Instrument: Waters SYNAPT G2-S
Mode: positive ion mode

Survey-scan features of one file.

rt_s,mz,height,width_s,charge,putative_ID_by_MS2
38,130.086,4.7e3,12,-,
42,158.964,7.6e4,17,-,
46,203.052,2.0e5,12,-,
46,118.086,3.6e4,17,-,
46,144.102,1.4e4,20,1,
54,158.118,5.8e3,16,-,
63,136.931,4.4e3,28,-,
66,201.955,1.8e4,20,1,
66,307.082,1.3e4,15,2,
66,215.015,1.0e4,20,1,
66,130.050,7.4e3,15,1,
66,613.155,5.8e3,23,-,
66,355.073,5.0e3,20,1,
71,330.071,5.9e3,28,1,
91,152.057,7.3e3,16,-,C5H6N5O+
99,136.062,3.9e4,13,1,C5H6N5+
99,268.103,2.6e4,13,1,C10H13N5O4 [M+H]+
99,160.076,2.4e4,16,1,C10H10NO+
107,156.096,8.6e3,20,-,
110,188.070,7.3e4,20,1,
110,146.060,3.4e4,20,-,
110,118.065,1.2e4,16,-,
110,144.081,1.1e4,20,1,
110,170.060,4.9e3,20,1,
115,120.081,2.3e5,15,-,C8H10N+
115,261.130,4.6e4,15,1,
115,166.086,1.8e4,20,-,C9H11NO2 [M+H]+
119,217.104,1.3e4,12,-,
127,662.324,5.8e3,29,-,
131,530.272,1.3e4,21,-,
131,464.239,9.4e3,12,-,
131,535.279,8.4e3,26,-,
136,177.112,5.5e3,34,-,
139,621.311,1.2e4,17,2,
139,612.305,1.1e4,21,-,
144,820.863,4.2e5,12,2,
148,583.308,2.2e4,12,-,
148,526.544,8.3e3,12,-,
148,728.880,7.2e3,21,-,
148,215.125,7.0e3,12,-,
156,660.916,7.4e3,17,-,
165,525.285,2.7e5,13,-,
173,552.287,5.2e3,12,-,
176,500.601,5.8e3,12,-,
188,649.680,1.9e4,12,3,
201,699.372,7.3e3,20,-,
208,241.104,5.0e4,12,-,
213,239.088,6.5e3,15,-,
213,273.166,5.0e3,16,-,
236,512.575,7.1e3,28,3,
249,574.900,1.5e4,16,-,
249,575.101,1.2e4,16,-,
249,574.699,1.0e4,16,-,
249,578.891,8.8e3,12,-,
249,575.301,8.5e3,16,-,
249,579.092,7.4e3,16,-,
249,718.373,5.8e3,12,-,
249,579.292,4.4e3,12,-,
253,185.115,4.6e3,16,-,
257,722.717,2.1e4,20,3,
261,179.064,5.4e4,17,-,
264,255.119,3.4e4,25,1,
264,215.127,9.0e3,12,-,
269,140.068,4.5e3,17,-,
289,313.161,1.0e4,15,-,
297,195.912,6.5e3,235,-,
301,113.964,7.4e3,312,-,
309,137.987,7.1e3,289,-,
314,233.114,5.9e3,23,-,
321,190.933,6.7e3,300,-,
325,755.365,8.1e3,16,2,
325,755.114,6.2e3,16,2,
325,268.909,5.4e3,93,1,
357,705.355,8.1e4,22,-,
362,792.399,8.7e3,17,-,
362,712.585,7.5e3,21,-,
371,841.641,6.0e3,30,-,
375,805.411,2.1e4,39,-,
375,835.428,1.5e4,30,-,
379,759.076,2.6e4,30,-,
379,841.598,1.8e4,16,-,
379,847.646,1.2e4,16,-,
379,789.257,5.9e3,30,-,
384,829.161,7.6e3,34,-,
384,793.413,6.7e3,26,-,
384,750.389,5.7e3,39,-,
392,845.874,4.2e4,22,-,
392,845.430,8.6e3,47,-,
401,847.951,2.7e4,12,-,
401,823.038,2.5e4,25,-,
401,848.011,2.4e4,21,-,
401,799.523,2.3e4,21,-,
401,847.919,2.1e4,26,2,
401,822.978,2.0e4,12,-,
401,799.494,1.9e4,12,-,
401,848.050,1.7e4,42,-,
401,673.224,1.2e4,17,-,
401,848.106,1.1e4,34,2,
401,799.668,1.1e4,35,-,
401,848.225,1.0e4,51,3,
401,822.940,9.4e3,25,-,
401,848.194,9.2e3,30,3,
401,847.161,8.5e3,30,3,
401,823.593,7.6e3,30,-,
401,846.766,7.2e3,26,-,
401,822.534,7.0e3,26,-,
401,824.384,7.0e3,30,-,
401,799.347,6.9e3,39,-,
401,777.309,6.9e3,26,-,
401,849.068,6.8e3,33,-,
401,847.285,6.7e3,25,3,
401,822.689,6.7e3,51,-,
401,844.063,6.3e3,30,3,
401,848.355,6.0e3,33,-,
401,849.809,5.8e3,25,-,
401,798.417,5.3e3,37,-,
401,828.023,5.3e3,26,-,
401,845.072,5.0e3,30,-,
405,812.406,8.9e3,34,-,
405,847.555,8.0e3,47,-,
405,846.814,6.9e3,16,-,
405,846.868,6.0e3,33,-,
405,847.787,5.9e3,33,-,
405,848.175,5.3e3,30,-,
405,821.202,4.8e3,21,-,
409,827.520,1.6e4,17,-,
409,843.548,1.3e4,25,-,
409,843.734,1.0e4,12,-,
409,843.424,9.7e3,25,2,
409,827.607,9.6e3,12,-,
409,849.428,8.9e3,55,-,
409,840.924,8.9e3,25,-,
409,846.594,8.4e3,30,3,
409,824.533,7.7e3,51,-,
409,843.898,7.7e3,21,2,
409,849.297,7.4e3,33,-,
409,849.259,6.6e3,35,3,
409,843.451,6.4e3,21,-,
409,842.427,6.3e3,21,-,
409,846.180,6.2e3,21,3,
409,811.782,5.8e3,26,-,
409,843.595,5.7e3,38,3,
409,829.362,5.6e3,25,-,
409,811.656,5.2e3,42,-,
409,825.341,4.8e3,38,-,
409,811.734,4.7e3,38,-,
414,847.884,5.0e3,26,-,
422,847.999,4.3e3,24,3,
431,261.109,2.5e4,21,-,
431,521.308,8.4e3,12,-,
438,813.511,4.9e3,42,-,
447,288.289,9.7e4,12,-,
447,257.174,2.9e4,21,-,
447,462.265,1.2e4,24,-,
451,513.310,1.5e4,14,-,
451,469.285,1.5e4,17,-,
451,491.798,8.1e3,29,-,
451,498.287,4.2e3,12,-,
455,486.619,6.3e3,24,3,
455,718.435,5.4e3,24,-,
460,586.357,1.6e4,12,2,
464,769.478,6.1e3,26,-,
467,616.173,3.1e4,26,1,
472,469.284,1.6e4,17,-,
472,491.296,1.6e4,34,3,
472,513.812,7.1e3,29,-,
476,586.357,3.0e4,12,2,
476,447.268,1.7e4,33,-,
476,630.382,1.7e4,21,2,
476,403.246,1.4e4,17,-,
476,608.871,1.4e4,21,2,
476,674.410,7.9e3,22,-,
476,594.346,6.3e3,26,-,
476,572.332,4.6e3,25,-,
476,653.398,4.5e3,43,-,
481,498.305,5.4e4,22,2,
481,520.317,4.8e4,14,2,
481,542.331,3.4e4,22,2,
481,564.344,3.1e4,22,2,
481,703.430,1.8e4,22,2,
481,506.297,1.6e4,35,-,
481,505.966,9.1e3,25,-,
481,725.944,9.0e3,12,-,
481,667.394,7.6e3,26,-,
481,678.936,6.9e3,26,2,
481,700.951,5.7e3,26,-,
481,711.421,4.8e3,21,-,
485,615.378,7.1e4,12,2,
485,637.390,5.7e4,17,2,
485,454.280,5.6e4,26,2,
485,476.292,5.0e4,26,2,
485,659.404,3.6e4,17,2,
485,681.417,2.8e4,26,2,
485,539.987,1.5e4,38,3,
485,623.366,1.4e4,17,-,
485,634.913,1.4e4,26,2,
485,554.996,1.3e4,38,-,
485,461.940,1.3e4,22,3,
485,569.672,1.0e4,38,-,
485,656.925,9.8e3,26,-,
485,432.591,8.7e3,22,-,
485,798.490,8.5e3,26,-,
485,584.013,7.8e3,26,-,
485,626.397,7.2e3,26,2,
485,598.688,6.2e3,38,3,
485,613.698,5.4e3,33,-,
490,549.337,1.3e5,21,2,
490,571.352,9.7e4,21,2,
490,593.363,6.9e4,16,2,
490,710.438,5.1e4,21,2,
490,732.450,3.4e4,21,2,
490,797.517,3.1e4,12,-,
490,481.288,3.0e4,16,3,
490,495.963,2.8e4,25,3,
490,510.636,2.1e4,39,3,
490,568.875,2.1e4,25,-,
490,525.313,1.8e4,25,3,
490,707.960,1.5e4,30,-,
490,754.960,1.4e4,39,-,
490,603.360,1.3e4,38,3,
490,590.887,1.3e4,25,-,
490,618.036,1.0e4,38,3,
490,776.477,9.8e3,26,-,
490,740.439,7.3e3,17,2,
490,582.878,6.9e3,21,-,
490,139.988,5.6e3,131,-,
490,594.015,4.2e3,30,-,
493,505.313,1.3e5,21,2,
493,527.327,1.1e5,26,2,
493,666.412,9.4e4,17,2,
493,688.425,5.5e4,17,2,
493,559.336,2.9e4,17,3,
493,466.613,2.6e4,21,3,
493,663.934,2.3e4,26,2,
493,535.314,2.2e4,12,-,
493,574.010,2.0e4,34,3,
493,805.494,1.7e4,35,2,
493,655.418,1.6e4,21,-,
493,685.947,1.5e4,26,-,
493,588.685,1.5e4,26,3,
493,696.415,1.3e4,12,-,
493,677.434,1.2e4,26,-,
493,674.904,1.0e4,30,-,
493,699.445,9.1e3,35,2,
493,721.459,5.7e3,25,-,
497,600.373,1.7e5,12,2,
497,622.386,1.5e5,21,2,
497,542.320,1.4e5,21,-,
497,644.399,1.1e5,12,2,
497,461.287,9.5e4,12,-,
497,515.311,4.7e4,21,3,
497,608.364,4.4e4,12,1,
497,761.471,4.2e4,21,2,
497,500.635,4.1e4,25,3,
497,529.985,3.7e4,30,3,
497,619.908,3.3e4,25,-,
497,544.661,3.3e4,30,3,
497,597.895,3.1e4,12,-,
497,783.484,2.6e4,25,2,
497,630.374,2.3e4,12,1,
497,608.033,2.0e4,42,-,
497,611.392,1.9e4,34,-,
497,491.287,1.6e4,16,-,
497,622.709,1.6e4,25,3,
497,633.409,1.6e4,25,-,
497,758.992,1.3e4,25,2,
497,637.717,1.0e4,34,-,
497,520.638,9.1e3,35,3,
497,769.961,7.4e3,21,-,
497,591.706,6.4e3,25,-,
497,771.467,5.6e3,64,-,
497,581.350,4.6e3,25,-,
502,556.347,1.9e5,14,2,
502,578.360,1.5e5,21,2,
502,695.432,1.2e5,14,2,
502,717.446,7.8e4,21,2,
502,739.458,5.5e4,18,2,
502,564.008,4.3e4,18,3,
502,485.960,4.3e4,21,3,
502,578.684,3.3e4,21,3,
502,725.440,2.1e4,60,1,
502,714.967,2.1e4,26,2,
502,593.693,2.0e4,16,-,
502,834.515,2.0e4,38,-,
502,736.981,1.5e4,26,2,
502,682.409,1.3e4,18,1,
502,706.454,1.3e4,21,-,
502,565.338,1.2e4,16,-,
502,606.380,1.0e4,39,-,
502,671.405,9.2e3,39,3,
502,577.030,7.5e3,21,-,
506,651.406,2.1e5,18,2,
506,629.394,2.0e5,13,2,
506,512.321,1.7e5,13,-,
506,534.334,1.7e5,25,-,
506,673.419,1.4e5,21,2,
506,768.480,6.6e4,13,2,
506,519.983,5.8e4,13,3,
506,534.658,5.5e4,21,3,
506,648.928,4.7e4,25,2,
506,790.492,4.5e4,21,2,
506,549.668,3.7e4,18,-,
506,640.411,3.3e4,18,-,
506,612.705,2.8e4,39,3,
506,627.382,2.5e4,21,3,
506,812.503,2.3e4,21,2,
506,642.056,1.7e4,34,3,
506,766.502,1.6e4,26,-,
506,657.402,1.2e4,34,-,
506,656.730,1.2e4,39,-,
506,653.406,1.2e4,55,1,
506,779.501,1.1e4,18,-,
506,776.973,1.0e4,42,-,
506,798.988,8.1e3,43,-,
506,628.383,7.2e3,55,-,
506,303.195,6.5e3,34,-,
506,274.175,5.3e3,35,-,
506,252.162,5.2e3,46,-,
511,607.380,2.2e5,23,2,
511,724.453,1.2e5,14,2,
511,746.466,7.6e4,23,2,
511,184.073,5.9e4,39,-,
511,490.632,5.0e4,14,3,
511,604.902,4.8e4,14,-,
511,568.680,4.6e4,18,3,
511,583.355,4.2e4,23,3,
511,505.641,3.4e4,21,-,
511,596.385,3.1e4,26,-,
511,598.030,2.5e4,23,3,
511,743.987,2.4e4,26,-,
511,754.459,2.0e4,34,-,
511,735.473,1.6e4,18,-,
511,616.371,1.4e4,13,-,
511,145.122,1.4e4,60,-,
511,661.737,1.3e4,34,-,
511,639.390,1.0e4,43,-,
511,676.079,1.0e4,73,3,
511,719.475,5.9e3,34,-,
511,208.136,5.2e3,38,-,
515,544.337,2.8e5,9,-,LPC 20:4; C28H50NO7P [M+H]+
515,563.355,2.2e5,21,2,
515,585.368,2.2e5,18,-,
515,680.427,2.0e5,21,2,
515,568.336,1.7e5,26,1,
515,702.440,1.3e5,26,2,
515,797.499,6.3e4,13,2,
515,539.329,6.2e4,21,3,
515,677.949,5.3e4,26,2,
515,554.004,5.2e4,21,-,
515,476.289,3.5e4,23,-,
515,461.281,3.4e4,13,-,
515,617.377,3.3e4,21,3,
515,669.435,3.3e4,13,2,
515,820.014,3.2e4,26,2,
515,841.525,2.7e4,23,2,
515,632.052,2.6e4,18,3,
515,646.728,1.8e4,35,3,
515,785.483,9.9e3,43,-,
515,595.365,8.9e3,48,-,
515,695.760,8.5e3,21,-,
515,609.382,8.3e3,21,-,
515,281.183,7.3e3,46,-,
515,777.515,6.7e3,43,-,
515,186.123,4.3e3,30,-,
520,636.401,2.6e5,13,2,
520,658.414,1.8e5,16,-,
520,753.473,1.1e5,13,2,
520,509.978,6.9e4,13,3,
520,775.486,6.6e4,25,2,
520,633.923,6.6e4,13,2,
520,524.654,5.4e4,25,3,
520,588.027,5.0e4,21,3,
520,602.703,3.7e4,25,3,
520,625.409,3.4e4,13,-,
520,542.345,3.3e4,25,-,
520,750.995,3.3e4,18,2,
520,773.008,2.4e4,13,-,
520,667.405,1.9e4,25,-,
520,645.390,1.9e4,18,-,
520,664.421,1.7e4,21,-,
520,666.075,1.6e4,25,-,
520,764.496,1.6e4,30,-,
520,741.457,1.3e4,64,-,
520,203.163,1.1e4,57,-,
520,680.750,1.1e4,82,3,
520,131.107,8.3e3,78,-,
520,259.170,8.0e3,46,-,
520,237.157,6.6e3,48,-,
520,235.153,6.5e3,82,-,
520,310.204,6.4e3,35,-,
520,288.190,6.1e3,35,-,
523,614.388,2.3e5,26,-,
523,592.375,2.2e5,13,2,
523,709.448,1.7e5,21,2,
523,731.461,1.1e5,26,2,
523,558.676,6.0e4,21,3,
523,573.351,5.1e4,21,3,
523,706.969,4.9e4,13,-,
523,589.897,4.8e4,13,-,
523,826.519,4.0e4,21,2,
